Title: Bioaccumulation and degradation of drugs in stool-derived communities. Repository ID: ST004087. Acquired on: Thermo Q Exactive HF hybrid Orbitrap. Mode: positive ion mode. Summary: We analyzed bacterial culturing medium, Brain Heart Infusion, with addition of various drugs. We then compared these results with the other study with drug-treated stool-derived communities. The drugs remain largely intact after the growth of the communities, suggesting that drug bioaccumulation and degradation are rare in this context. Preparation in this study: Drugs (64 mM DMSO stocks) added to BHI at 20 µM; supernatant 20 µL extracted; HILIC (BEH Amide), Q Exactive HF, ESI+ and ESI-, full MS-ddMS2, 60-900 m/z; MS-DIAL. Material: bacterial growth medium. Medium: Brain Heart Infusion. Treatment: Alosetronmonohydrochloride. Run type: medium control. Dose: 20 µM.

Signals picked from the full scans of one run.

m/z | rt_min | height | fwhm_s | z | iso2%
139.087 | 2.01 | 4.5e6 | 2 | 1 | -
740.455 | 2.01 | 4.1e6 | 2 | 1 | 8
200.103 | 2.01 | 3.2e6 | 2 | 1 | -
247.119 | 2.01 | 2.1e6 | 2 | - | -
362.193 | 2.01 | 1.8e6 | 3 | - | -
196.097 | 2.01 | 1.5e6 | 2 | - | -
210.112 | 2.01 | 1.4e6 | 3 | - | -
671.413 | 2.01 | 9.9e5 | 2 | 1 | -
588.433 | 2.01 | 8.4e5 | 2 | - | -
300.155 | 2.01 | 7.9e5 | 3 | - | -
120.066 | 2.01 | 6.8e5 | 20 | - | -
572.344 | 2.01 | 6.4e5 | 2 | - | -
217.130 | 2.01 | 6.4e5 | 2 | - | -
128.071 | 2.01 | 6.3e5 | 19 | - | -
116.107 | 2.01 | 5.8e5 | 4 | - | -
313.143 | 2.01 | 5.7e5 | 30 | - | -
470.261 | 2.01 | 5.1e5 | 4 | - | -
283.165 | 2.01 | 4.0e5 | 6 | - | -
612.351 | 2.01 | 4.0e5 | 2 | - | -
86.097 | 2.02 | 4.1e6 | 2 | 1 | -
419.215 | 2.02 | 3.0e6 | 2 | - | -
239.139 | 2.02 | 1.4e6 | 3 | - | -
627.317 | 2.02 | 1.1e6 | 3 | 1 | -
554.330 | 2.02 | 1.1e6 | 4 | - | -
310.187 | 2.02 | 8.9e5 | 2 | - | -
221.128 | 2.02 | 7.7e5 | 3 | - | -
366.225 | 2.02 | 7.1e5 | 2 | - | -
607.320 | 2.02 | 7.0e5 | 2 | - | -
223.094 | 2.03 | 3.7e6 | 2 | - | -
163.123 | 2.03 | 1.3e6 | 2 | - | -
328.166 | 2.03 | 1.1e6 | 2 | - | -
561.313 | 2.03 | 8.3e5 | 3 | 1 | -
165.114 | 2.03 | 4.3e5 | 4 | - | -
152.071 | 2.03 | 4.3e5 | 2 | - | -
453.282 | 2.03 | 4.0e5 | 2 | - | -
489.365 | 2.03 | 4.2e6 | 2 | 1 | -
303.239 | 2.03 | 3.3e6 | 3 | 1 | -
216.098 | 2.03 | 2.8e6 | 3 | - | -
61.296 | 2.03 | 1.8e6 | 3 | - | -
318.138 | 2.03 | 1.3e6 | 7 | - | -
61.297 | 2.03 | 1.3e6 | 3 | - | -
374.171 | 2.03 | 1.2e6 | 4 | 1 | -
246.183 | 2.03 | 1.0e6 | 3 | - | -
267.169 | 2.03 | 7.3e5 | 3 | - | -
345.111 | 2.03 | 6.6e5 | 3 | - | -
491.286 | 2.03 | 5.6e5 | 5 | - | -
692.398 | 2.03 | 5.6e5 | 3 | - | -
199.071 | 2.03 | 5.3e5 | 5 | - | -
137.071 | 2.03 | 5.2e5 | 2 | - | -
60.058 | 2.03 | 4.9e5 | 2 | - | -
214.085 | 2.03 | 4.8e5 | 3 | - | -
717.455 | 2.03 | 4.4e5 | 2 | - | -
113.048 | 2.03 | 4.1e5 | 3 | - | -
301.155 | 2.03 | 4.1e5 | 4 | - | -
148.060 | 2.03 | 3.9e5 | 7 | - | -
434.276 | 2.03 | 3.6e5 | 5 | - | -
585.324 | 2.03 | 3.5e5 | 2 | - | -
318.181 | 2.04 | 2.6e6 | 3 | - | -
452.251 | 2.04 | 1.9e6 | 5 | 1 | -
540.376 | 2.04 | 9.8e5 | 2 | 1 | -
341.124 | 2.04 | 9.6e5 | 4 | - | -
531.329 | 2.04 | 7.4e5 | 2 | 1 | -
332.208 | 2.04 | 7.1e5 | 2 | - | -
166.134 | 2.04 | 6.2e5 | 5 | - | -
240.102 | 2.04 | 5.6e5 | 2 | - | -
408.249 | 2.04 | 5.1e5 | 5 | - | -
251.114 | 2.04 | 4.8e5 | 2 | - | -
228.123 | 2.04 | 4.0e5 | 2 | - | -
378.239 | 2.05 | 3.0e6 | 3 | 1 | -
228.171 | 2.05 | 1.5e6 | 2 | - | -
496.324 | 2.05 | 1.0e6 | 3 | - | -
401.276 | 2.05 | 9.7e5 | 4 | 1 | -
348.155 | 2.05 | 8.4e5 | 2 | - | -
327.239 | 2.05 | 8.2e5 | 3 | 1 | -
233.059 | 2.05 | 5.9e5 | 5 | - | -
644.413 | 2.05 | 5.4e5 | 3 | - | -
436.292 | 2.05 | 4.0e5 | 2 | - | -
244.097 | 2.05 | 3.9e5 | 2 | - | -
221.140 | 2.05 | 3.5e5 | 2 | - | -
249.090 | 2.06 | 1.3e6 | 3 | - | -
445.245 | 2.06 | 1.1e6 | 4 | 2 | -
303.134 | 2.06 | 8.1e5 | 2 | - | -
523.360 | 2.06 | 5.7e5 | 2 | - | -
225.160 | 2.06 | 4.6e5 | 2 | - | -
417.250 | 2.06 | 4.2e5 | 2 | - | -
498.329 | 2.06 | 1.5e6 | 3 | 1 | -
392.181 | 2.06 | 6.8e5 | 2 | - | -
228.098 | 2.06 | 5.7e5 | 3 | - | -
301.249 | 2.06 | 4.5e5 | 2 | - | -
435.261 | 2.06 | 4.0e5 | 4 | - | -
194.092 | 2.07 | 4.2e6 | 2 | 1 | -
268.129 | 2.07 | 2.3e6 | 2 | - | -
131.118 | 2.07 | 1.9e6 | 4 | - | -
232.118 | 2.07 | 1.3e6 | 3 | - | -
213.123 | 2.07 | 1.1e6 | 3 | - | -
158.081 | 2.07 | 7.5e5 | 8 | - | -
101.071 | 2.07 | 6.8e5 | 12 | - | -
157.097 | 2.07 | 5.0e5 | 4 | - | -
678.419 | 2.07 | 4.9e5 | 3 | - | -
429.235 | 2.07 | 4.7e5 | 8 | - | -
240.123 | 2.07 | 4.6e5 | 3 | - | -
324.146 | 2.07 | 4.4e5 | 2 | - | -
171.113 | 2.08 | 3.2e6 | 2 | 1 | -
140.071 | 2.08 | 2.7e6 | 2 | 1 | -
113.071 | 2.08 | 1.9e6 | 3 | - | -
174.124 | 2.08 | 1.5e6 | 3 | - | -
192.087 | 2.08 | 1.5e6 | 3 | - | -
155.118 | 2.08 | 1.3e6 | 3 | - | -
106.087 | 2.08 | 1.2e6 | 2 | - | -
239.085 | 2.08 | 1.2e6 | 2 | - | -
282.192 | 2.08 | 1.1e6 | 2 | - | -
151.087 | 2.08 | 1.1e6 | 3 | - | -
359.208 | 2.08 | 7.7e5 | 3 | - | -
154.109 | 2.08 | 6.4e5 | 2 | - | -
684.372 | 2.08 | 4.2e5 | 2 | - | -
243.080 | 2.08 | 3.8e5 | 3 | - | -
314.092 | 2.08 | 4.2e6 | 2 | 1 | -
377.146 | 2.08 | 2.6e6 | 2 | 1 | -
210.113 | 2.08 | 1.7e6 | 3 | - | -
319.165 | 2.08 | 1.4e6 | 3 | 1 | -
172.097 | 2.08 | 1.2e6 | 3 | - | -
238.119 | 2.08 | 9.6e5 | 2 | - | -
415.291 | 2.08 | 9.4e5 | 4 | 1 | -
414.223 | 2.08 | 9.1e5 | 2 | - | -
270.218 | 2.08 | 9.0e5 | 3 | - | -
532.313 | 2.08 | 7.8e5 | 2 | - | -
143.118 | 2.08 | 7.2e5 | 3 | - | -
285.155 | 2.08 | 6.5e5 | 2 | - | -
708.430 | 2.08 | 6.2e5 | 3 | - | -
185.128 | 2.08 | 5.8e5 | 3 | - | -
60.058 | 2.08 | 5.6e5 | 3 | - | -
172.108 | 2.08 | 5.6e5 | 3 | - | -
273.144 | 2.08 | 5.2e5 | 3 | - | -
126.091 | 2.08 | 4.1e5 | 2 | - | -
459.263 | 2.08 | 4.0e5 | 3 | - | -
150.066 | 2.08 | 3.9e5 | 2 | - | -
288.101 | 2.08 | 3.4e5 | 3 | - | -
273.127 | 2.09 | 2.4e6 | 2 | 1 | -
337.223 | 2.09 | 7.0e5 | 3 | - | -
74.097 | 2.10 | 1.7e6 | 16 | - | -
388.292 | 2.10 | 1.2e6 | 3 | - | -
252.182 | 2.10 | 1.2e6 | 2 | - | -
176.128 | 2.10 | 1.2e6 | 2 | - | -
147.076 | 2.10 | 7.7e5 | 2 | - | -
643.382 | 2.10 | 4.3e5 | 2 | - | -
132.113 | 2.10 | 4.7e6 | 2 | - | -
159.113 | 2.10 | 1.2e6 | 3 | - | -
199.144 | 2.10 | 1.2e6 | 5 | - | -
301.223 | 2.10 | 7.9e5 | 2 | - | -
218.139 | 2.10 | 6.4e5 | 3 | - | -
280.166 | 2.10 | 5.8e5 | 4 | - | -
205.097 | 2.10 | 4.8e5 | 3 | - | -
244.129 | 2.10 | 3.8e5 | 2 | - | -
269.088 | 2.11 | 4.3e6 | 3 | 1 | -
485.345 | 2.11 | 3.2e6 | 3 | 1 | -
231.116 | 2.11 | 2.8e6 | 9 | - | -
564.351 | 2.11 | 2.4e6 | 2 | 1 | -
213.087 | 2.11 | 1.4e6 | 3 | - | -
739.413 | 2.11 | 1.1e6 | 2 | - | -
215.139 | 2.11 | 1.1e6 | 3 | - | -
82.053 | 2.11 | 9.4e5 | 2 | - | -
226.155 | 2.11 | 7.6e5 | 3 | - | -
110.071 | 2.12 | 3.2e6 | 2 | - | -
503.199 | 2.12 | 2.6e6 | 2 | - | -
443.250 | 2.12 | 1.9e6 | 2 | - | -
256.202 | 2.12 | 1.3e6 | 2 | - | -
576.350 | 2.12 | 1.3e6 | 2 | - | -
449.274 | 2.12 | 1.0e6 | 3 | - | -
207.124 | 2.12 | 7.5e5 | 3 | - | -
215.085 | 2.12 | 7.3e5 | 3 | - | -
293.233 | 2.12 | 5.4e5 | 2 | - | -
234.105 | 2.12 | 5.0e5 | 4 | - | -
465.247 | 2.12 | 4.6e5 | 3 | - | -
154.074 | 2.12 | 4.1e5 | 2 | - | -
162.103 | 2.12 | 4.1e5 | 4 | - | -
217.108 | 2.12 | 3.6e5 | 3 | - | -
81.046 | 2.12 | 3.6e5 | 3 | - | -
407.239 | 2.12 | 3.5e6 | 3 | 1 | -
562.335 | 2.12 | 1.5e6 | 2 | 1 | -
271.165 | 2.12 | 1.4e6 | 3 | - | -
287.171 | 2.12 | 8.2e5 | 2 | - | -
247.129 | 2.12 | 6.4e5 | 5 | - | -
134.118 | 2.12 | 4.7e5 | 2 | - | -
156.835 | 2.12 | 4.2e5 | 3 | - | -
385.208 | 2.12 | 4.2e5 | 13 | - | -
419.315 | 2.12 | 3.8e5 | 6 | - | -
238.191 | 2.13 | 3.4e6 | 2 | - | -
300.155 | 2.13 | 2.6e6 | 3 | - | -
150.077 | 2.13 | 1.1e6 | 2 | - | -
673.319 | 2.13 | 8.5e5 | 3 | 1 | -
69.705 | 2.13 | 7.8e5 | 3 | - | -
233.103 | 2.13 | 7.3e5 | 2 | - | -
282.182 | 2.13 | 7.0e5 | 2 | - | -
447.260 | 2.13 | 6.9e5 | 5 | - | -
314.179 | 2.13 | 6.8e5 | 4 | - | -
226.118 | 2.13 | 6.7e5 | 2 | - | -
482.297 | 2.13 | 6.1e5 | 2 | - | -
249.160 | 2.13 | 5.9e5 | 3 | - | -
261.145 | 2.13 | 5.9e5 | 6 | - | -
665.306 | 2.13 | 5.8e5 | 3 | - | -
394.233 | 2.13 | 5.5e5 | 4 | - | -
400.292 | 2.13 | 5.4e5 | 4 | - | -
361.198 | 2.13 | 4.9e5 | 9 | - | -
251.114 | 2.13 | 4.9e5 | 2 | - | -
314.681 | 2.13 | 4.7e5 | 2 | - | -
69.706 | 2.13 | 4.7e5 | 3 | - | -
102.055 | 2.13 | 3.9e5 | 17 | - | -
156.838 | 2.13 | 3.8e5 | 3 | - | -
69.816 | 2.13 | 3.8e5 | 3 | - | -
304.177 | 2.14 | 4.3e6 | 2 | 1 | -
195.160 | 2.14 | 3.6e6 | 2 | - | -
83.050 | 2.14 | 3.5e6 | 2 | - | -
169.097 | 2.14 | 3.0e6 | 2 | - | -
324.145 | 2.14 | 2.9e6 | 2 | - | -
344.182 | 2.14 | 2.3e6 | 2 | - | -
207.113 | 2.14 | 1.5e6 | 2 | - | -
649.332 | 2.14 | 1.4e6 | 3 | 1 | -
694.413 | 2.14 | 1.1e6 | 2 | - | -
790.413 | 2.14 | 1.1e6 | 5 | 1 | -
350.207 | 2.14 | 1.0e6 | 2 | - | -
271.189 | 2.14 | 9.5e5 | 2 | - | -
544.314 | 2.14 | 9.0e5 | 2 | - | -
67.547 | 2.14 | 8.8e5 | 2 | - | -
431.232 | 2.14 | 8.3e5 | 4 | - | -
137.071 | 2.14 | 8.0e5 | 1 | - | -
386.276 | 2.14 | 7.1e5 | 4 | - | -
67.548 | 2.14 | 6.7e5 | 2 | - | -
273.145 | 2.14 | 6.4e5 | 3 | - | -
275.106 | 2.14 | 5.8e5 | 2 | - | -
589.344 | 2.14 | 5.4e5 | 2 | - | -
224.176 | 2.14 | 2.5e6 | 2 | - | -
297.127 | 2.14 | 2.3e6 | 2 | 1 | -
528.249 | 2.14 | 1.9e6 | 2 | - | -
202.155 | 2.14 | 1.1e6 | 3 | - | -
754.449 | 2.14 | 9.3e5 | 2 | - | -
118.098 | 2.14 | 7.5e5 | 1 | - | -
680.398 | 2.14 | 6.2e5 | 3 | - | -
266.102 | 2.14 | 4.8e5 | 2 | - | -
294.167 | 2.15 | 1.6e6 | 2 | - | -
293.172 | 2.16 | 3.1e6 | 2 | - | -
304.165 | 2.16 | 1.9e6 | 2 | - | -
335.044 | 2.16 | 1.2e6 | 2 | - | -
550.335 | 2.16 | 1.1e6 | 2 | - | -
214.107 | 2.16 | 8.3e5 | 3 | - | -
217.154 | 2.16 | 7.7e5 | 2 | - | -
346.161 | 2.16 | 6.3e5 | 2 | - | -
253.118 | 2.16 | 5.1e5 | 5 | - | -
89.060 | 2.16 | 4.4e5 | 28 | - | -
414.187 | 2.16 | 4.2e5 | 4 | - | -
223.144 | 2.16 | 3.7e5 | 5 | - | -
157.134 | 2.16 | 3.7e5 | 3 | - | -
725.398 | 2.17 | 3.5e6 | 2 | 1 | -
257.101 | 2.17 | 2.1e6 | 2 | - | -
173.128 | 2.17 | 1.4e6 | 3 | - | -
76.076 | 2.17 | 1.3e6 | 2 | - | -
117.102 | 2.17 | 1.2e6 | 2 | - | -
549.340 | 2.17 | 1.2e6 | 2 | - | -
273.074 | 2.17 | 1.0e6 | 2 | - | -
513.268 | 2.17 | 9.8e5 | 2 | - | -
673.403 | 2.17 | 9.5e5 | 2 | - | -
374.276 | 2.17 | 8.6e5 | 2 | - | -
235.085 | 2.17 | 7.8e5 | 5 | - | -
479.287 | 2.17 | 7.5e5 | 2 | - | -
497.345 | 2.17 | 7.4e5 | 1 | - | -
529.241 | 2.17 | 6.9e5 | 2 | - | -
546.327 | 2.17 | 5.4e5 | 2 | - | -
271.140 | 2.17 | 4.8e5 | 5 | - | -
560.283 | 2.17 | 4.2e5 | 1 | - | -
630.364 | 2.17 | 3.5e5 | 2 | - | -
524.344 | 2.17 | 2.7e6 | 3 | 1 | -
581.366 | 2.17 | 1.7e6 | 2 | 1 | -
229.155 | 2.17 | 1.5e6 | 5 | - | -
126.066 | 2.17 | 1.0e6 | 4 | - | -
158.096 | 2.17 | 8.9e5 | 2 | - | -
253.154 | 2.17 | 5.9e5 | 5 | - | -
445.302 | 2.17 | 4.7e5 | 4 | - | -
386.168 | 2.18 | 1.9e6 | 2 | - | -
631.320 | 2.18 | 1.7e6 | 2 | 1 | -
282.156 | 2.18 | 1.2e6 | 3 | - | -
657.397 | 2.18 | 1.1e6 | 2 | 1 | -
422.240 | 2.18 | 8.9e5 | 2 | - | -
732.466 | 2.18 | 6.6e5 | 2 | - | -
314.149 | 2.18 | 4.3e5 | 3 | - | -
393.236 | 2.19 | 4.1e6 | 2 | - | -
276.171 | 2.19 | 4.0e6 | 2 | - | -
221.103 | 2.19 | 2.5e6 | 2 | - | -
638.387 | 2.19 | 2.1e6 | 2 | 1 | -
225.160 | 2.19 | 1.0e6 | 2 | - | -
399.260 | 2.19 | 1.0e6 | 6 | - | -
618.361 | 2.19 | 8.4e5 | 2 | - | -
433.245 | 2.19 | 8.4e5 | 4 | 1 | -
602.366 | 2.19 | 8.2e5 | 3 | - | -
413.276 | 2.19 | 8.0e5 | 5 | - | -
315.191 | 2.19 | 7.8e5 | 3 | - | -
477.271 | 2.19 | 5.9e5 | 5 | - | -
228.069 | 2.19 | 5.6e5 | 2 | - | -
60.546 | 2.19 | 5.3e5 | 2 | - | -
243.183 | 2.19 | 4.9e5 | 2 | - | -
616.382 | 2.19 | 4.6e5 | 3 | - | -
220.108 | 2.19 | 4.5e5 | 5 | - | -
60.547 | 2.19 | 4.3e5 | 2 | - | -
170.081 | 2.19 | 4.0e5 | 3 | - | -
145.097 | 2.19 | 4.0e5 | 2 | - | -
401.276 | 2.19 | 3.9e5 | 5 | - | -
336.138 | 2.19 | 3.5e5 | 2 | - | -
207.088 | 2.19 | 3.4e6 | 2 | - | -
229.064 | 2.19 | 3.4e6 | 3 | 1 | -
360.195 | 2.19 | 2.7e6 | 8 | - | -
303.106 | 2.19 | 2.3e6 | 2 | - | -
376.160 | 2.19 | 1.7e6 | 2 | 1 | -
548.258 | 2.19 | 1.5e6 | 2 | 1 | -
326.171 | 2.19 | 1.3e6 | 7 | 1 | -
378.166 | 2.19 | 1.2e6 | 2 | - | -
210.160 | 2.19 | 1.2e6 | 2 | - | -
305.150 | 2.19 | 1.1e6 | 2 | 1 | -
259.165 | 2.19 | 9.9e5 | 3 | - | -
414.235 | 2.19 | 8.0e5 | 2 | - | -
399.273 | 2.19 | 7.6e5 | 2 | - | -
170.092 | 2.19 | 7.6e5 | 2 | - | -
321.145 | 2.19 | 7.4e5 | 2 | - | -
349.176 | 2.19 | 7.2e5 | 2 | - | -
419.190 | 2.19 | 6.5e5 | 2 | - | -
240.123 | 2.19 | 6.3e5 | 3 | - | -
210.135 | 2.19 | 6.1e5 | 2 | - | -
219.124 | 2.19 | 5.1e5 | 2 | - | -
289.224 | 2.19 | 4.7e5 | 2 | - | -
99.303 | 2.19 | 4.3e5 | 2 | - | -
339.166 | 2.19 | 4.1e5 | 3 | - | -
724.402 | 2.19 | 3.5e5 | 3 | - | -
213.123 | 2.20 | 4.2e6 | 3 | 1 | -
251.114 | 2.20 | 3.5e6 | 2 | - | -
455.262 | 2.20 | 3.5e6 | 2 | 1 | -
115.087 | 2.20 | 3.3e6 | 2 | - | -
153.054 | 2.20 | 2.0e6 | 2 | - | -
258.109 | 2.20 | 1.8e6 | 2 | - | -
268.104 | 2.20 | 1.5e6 | 2 | - | -
236.176 | 2.20 | 1.3e6 | 2 | - | -
461.334 | 2.20 | 1.3e6 | 2 | - | -
88.076 | 2.20 | 1.2e6 | 3 | - | -
225.087 | 2.20 | 1.1e6 | 2 | - | -
428.251 | 2.20 | 9.4e5 | 2 | - | -
358.209 | 2.20 | 8.3e5 | 2 | - | -
547.298 | 2.20 | 7.8e5 | 2 | 1 | -
355.161 | 2.20 | 7.6e5 | 2 | - | -
441.224 | 2.20 | 7.6e5 | 3 | - | -
182.081 | 2.20 | 7.6e5 | 3 | - | -
302.171 | 2.20 | 7.2e5 | 3 | - | -
135.030 | 2.20 | 6.9e5 | 2 | - | -
519.293 | 2.20 | 5.8e5 | 2 | - | -
379.198 | 2.20 | 5.7e5 | 2 | - | -
441.245 | 2.20 | 5.7e5 | 2 | - | -
99.301 | 2.20 | 5.6e5 | 2 | - | -
259.129 | 2.20 | 5.5e5 | 6 | - | -
317.171 | 2.20 | 5.4e5 | 2 | - | -
210.111 | 2.20 | 4.8e5 | 4 | - | -
442.266 | 2.20 | 4.7e5 | 2 | - | -
264.243 | 2.20 | 4.6e5 | 1 | - | -
228.134 | 2.20 | 4.5e5 | 2 | - | -
720.382 | 2.20 | 4.1e5 | 2 | - | -
70.066 | 2.20 | 4.0e5 | 5 | - | -
552.280 | 2.20 | 3.9e5 | 2 | - | -
62.036 | 2.20 | 3.9e5 | 2 | - | -
507.209 | 2.20 | 3.8e5 | 5 | - | -
304.166 | 2.21 | 4.6e6 | 2 | 1 | -
404.133 | 2.21 | 2.6e6 | 2 | - | -
185.128 | 2.21 | 2.2e6 | 3 | 1 | -
209.128 | 2.21 | 1.8e6 | 2 | - | -
239.139 | 2.21 | 1.7e6 | 2 | 1 | -
604.346 | 2.21 | 1.6e6 | 2 | 1 | -
240.171 | 2.21 | 1.6e6 | 2 | - | -
271.165 | 2.21 | 1.5e6 | 2 | - | -
181.097 | 2.21 | 1.4e6 | 3 | - | -
140.082 | 2.21 | 1.4e6 | 2 | - | -
335.146 | 2.21 | 1.0e6 | 2 | - | -
346.234 | 2.21 | 8.8e5 | 4 | - | -
351.202 | 2.21 | 7.7e5 | 2 | - | -
258.134 | 2.21 | 7.5e5 | 3 | - | -
185.092 | 2.21 | 6.8e5 | 2 | - | -
123.055 | 2.21 | 6.4e5 | 3 | - | -
298.228 | 2.21 | 5.9e5 | 2 | - | -
250.119 | 2.21 | 5.8e5 | 3 | - | -
145.134 | 2.21 | 5.4e5 | 2 | - | -
190.107 | 2.21 | 4.7e5 | 5 | - | -
314.207 | 2.21 | 4.7e5 | 2 | - | -
484.277 | 2.21 | 4.5e5 | 2 | - | -
415.219 | 2.21 | 4.2e5 | 5 | - | -
172.956 | 2.21 | 4.2e5 | 5 | - | -
373.245 | 2.21 | 3.7e5 | 4 | - | -
392.218 | 2.21 | 3.5e5 | 2 | - | -
273.156 | 2.21 | 3.5e5 | 2 | - | -
689.435 | 2.21 | 3.0e6 | 3 | 1 | 8
358.143 | 2.21 | 2.1e6 | 4 | 1 | -
235.075 | 2.21 | 1.8e6 | 3 | - | -
484.313 | 2.21 | 1.1e6 | 2 | - | -
429.235 | 2.21 | 8.5e5 | 2 | - | -
235.144 | 2.21 | 7.5e5 | 2 | - | -
199.108 | 2.21 | 7.1e5 | 5 | - | -
279.668 | 2.21 | 6.0e5 | 2 | - | -
232.129 | 2.21 | 5.1e5 | 3 | - | -
236.059 | 2.21 | 5.1e5 | 3 | - | -
